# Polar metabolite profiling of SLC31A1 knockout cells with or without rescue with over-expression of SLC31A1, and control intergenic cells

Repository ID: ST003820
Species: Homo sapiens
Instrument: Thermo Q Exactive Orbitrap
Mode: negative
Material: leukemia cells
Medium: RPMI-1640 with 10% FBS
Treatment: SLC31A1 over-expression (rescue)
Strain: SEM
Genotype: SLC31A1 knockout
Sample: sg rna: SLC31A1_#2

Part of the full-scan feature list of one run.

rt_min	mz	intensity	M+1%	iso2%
0.62	186.079	1.0e6	-	-
0.62	162.067	9.9e5	-	-
0.62	150.067	9.8e5	-	-
0.62	232.925	9.5e5	-	-
0.62	108.020	9.3e5	-	-
0.62	189.078	9.3e5	-	-
0.62	135.068	9.2e5	-	-
0.62	124.052	8.6e5	-	-
0.62	198.079	8.5e5	-	-
0.62	177.078	8.5e5	-	-
0.62	179.057	8.1e5	-	-
0.62	200.094	7.8e5	-	-
0.62	123.056	7.6e5	-	-
0.62	172.063	7.5e5	-	-
0.62	187.063	7.5e5	-	-
0.62	161.047	7.2e5	-	-
0.62	173.083	7.1e5	-	-
0.62	160.052	6.6e5	-	-
0.62	225.090	6.4e5	-	-
0.62	184.063	6.4e5	-	-
0.62	214.074	6.2e5	-	-
0.62	216.089	6.1e5	-	-
0.62	144.057	6.0e5	-	-
0.62	160.063	6.0e5	-	-
0.62	149.047	5.9e5	-	-
0.62	210.079	5.8e5	-	-
0.62	121.041	5.7e5	-	-
0.62	138.067	5.7e5	-	-
0.62	201.078	5.7e5	-	-
0.62	146.072	5.4e5	-	-
0.62	92.026	5.0e5	-	-
0.62	173.047	5.0e5	-	-
0.62	228.089	4.9e5	-	-
0.62	110.036	4.7e5	-	-
0.62	185.083	4.6e5	-	-
0.62	119.025	4.6e5	-	-
0.62	178.062	4.5e5	-	-
0.62	166.062	4.4e5	-	-
0.62	190.073	4.3e5	-	-
0.62	97.041	4.2e5	-	-
0.62	108.057	4.0e5	-	-
0.62	212.094	4.0e5	-	-
0.62	183.068	4.0e5	-	-
0.62	146.036	4.0e5	-	-
0.62	241.085	3.9e5	-	-
0.62	133.041	3.9e5	-	-
0.62	191.094	3.9e5	-	-
0.62	125.036	3.8e5	-	-
0.62	134.072	3.8e5	-	-
0.62	196.063	3.7e5	-	-
0.62	164.047	3.7e5	-	-
0.62	255.100	3.7e5	-	-
0.62	116.025	3.6e5	-	-
0.62	237.090	3.5e5	-	-
0.62	174.067	3.5e5	-	-
0.62	174.079	3.4e5	-	-
0.62	152.047	3.4e5	-	-
0.62	90.010	3.3e5	-	-
0.62	135.057	3.3e5	-	-
0.62	243.100	3.3e5	-	-
0.62	200.058	3.3e5	-	-
0.62	188.058	3.2e5	-	-
0.62	223.074	3.2e5	-	-
0.62	139.051	3.2e5	-	-
0.62	161.083	3.2e5	-	-
0.90	232.925	7.4e5	-	-
1.00	114.936	5.1e5	-	-
1.02	232.925	7.3e5	-	-
1.10	114.936	5.1e5	-	-
1.13	107.036	2.1e6	-	-
1.13	121.052	1.0e6	-	-
1.13	163.063	8.0e5	-	-
1.13	202.073	3.8e5	-	-
1.13	108.020	3.2e5	-	-
1.15	232.925	5.1e5	-	-
1.15	370.869	3.2e5	-	-
1.54	123.902	1.0e6	-	-
1.54	125.900	3.2e5	-	-
1.56	819.519	1.1e6	48	-
1.56	773.534	5.8e5	-	-
1.56	859.534	3.6e5	-	-
1.59	883.536	3.0e6	61	-
1.59	865.506	1.5e6	53	-
1.59	395.263	9.9e5	-	-
1.59	857.518	8.9e5	-	-
1.59	761.517	8.8e5	-	-
1.59	894.587	8.8e5	-	-
1.59	911.566	7.5e5	-	-
1.59	114.936	7.2e5	-	-
1.59	838.556	6.6e5	-	-
1.59	821.533	6.2e5	-	-
1.59	864.571	6.0e5	-	-
1.59	409.278	4.2e5	-	-
1.59	416.761	3.6e5	53	-
1.61	394.271	4.4e5	-	-
1.62	541.342	3.4e6	31	-
1.62	365.237	3.2e6	-	-
1.62	747.519	3.1e6	66	27
1.62	818.557	2.7e6	52	-
1.62	834.530	2.7e6	-	-
